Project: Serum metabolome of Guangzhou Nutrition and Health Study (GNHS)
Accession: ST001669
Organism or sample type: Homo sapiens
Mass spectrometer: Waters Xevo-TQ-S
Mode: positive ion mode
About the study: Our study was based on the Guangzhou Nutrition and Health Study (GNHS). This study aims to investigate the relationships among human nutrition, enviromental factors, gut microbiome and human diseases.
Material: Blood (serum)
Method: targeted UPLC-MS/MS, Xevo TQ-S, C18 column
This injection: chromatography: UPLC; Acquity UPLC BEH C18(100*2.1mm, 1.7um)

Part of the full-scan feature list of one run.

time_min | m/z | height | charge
9.05 | 451.300 | 1.2e5 | -
9.08 | 401.100 | 2.2e4 | -
9.14 | 538.080 | 3.0e4 | -
9.15 | 387.100 | 7.7e3 | -
9.18 | 451.300 | 1.6e5 | -
9.27 | 387.100 | 6.3e3 | -
9.31 | 451.300 | 7.5e7 | -
9.31 | 507.200 | 2.9e2 | -
9.32 | 479.300 | 1.2e3 | -
9.34 | 401.100 | 3.8e5 | -
9.36 | 387.100 | 1.3e5 | -
9.36 | 583.200 | 4.7e3 | -
9.50 | 435.100 | 1.4e4 | -
9.56 | 401.100 | 2.8e4 | -
9.64 | 387.100 | 1.8e3 | -
9.68 | 401.100 | 1.5e4 | -
9.72 | 387.100 | 4.1e3 | -
9.92 | 401.100 | 3.1e6 | -
9.92 | 257.100 | 7.6e3 | -
9.93 | 451.300 | 1.4e4 | -
9.93 | 479.300 | 6.8e4 | -
9.93 | 561.200 | 2.4e3 | -
10.01 | 401.100 | 4.5e7 | -
10.02 | 387.100 | 2.1e4 | -
10.02 | 451.300 | 2.0e4 | -
10.03 | 435.100 | 3.0e5 | -
10.09 | 479.300 | 3.7e4 | -
10.12 | 538.080 | 1.3e4 | -
10.20 | 479.300 | 9.7e4 | -
10.21 | 435.100 | 3.3e3 | -
10.21 | 387.100 | 2.6e4 | -
10.22 | 538.080 | 9.8e3 | -
10.24 | 451.300 | 1.4e4 | -
10.33 | 538.080 | 3.1e4 | -
10.34 | 451.300 | 1.2e4 | -
10.40 | 479.300 | 9.0e6 | -
10.41 | 263.100 | 5.6e3 | -
10.43 | 401.100 | 1.7e5 | -
10.44 | 507.200 | 8.9e3 | -
10.44 | 538.080 | 2.4e4 | -
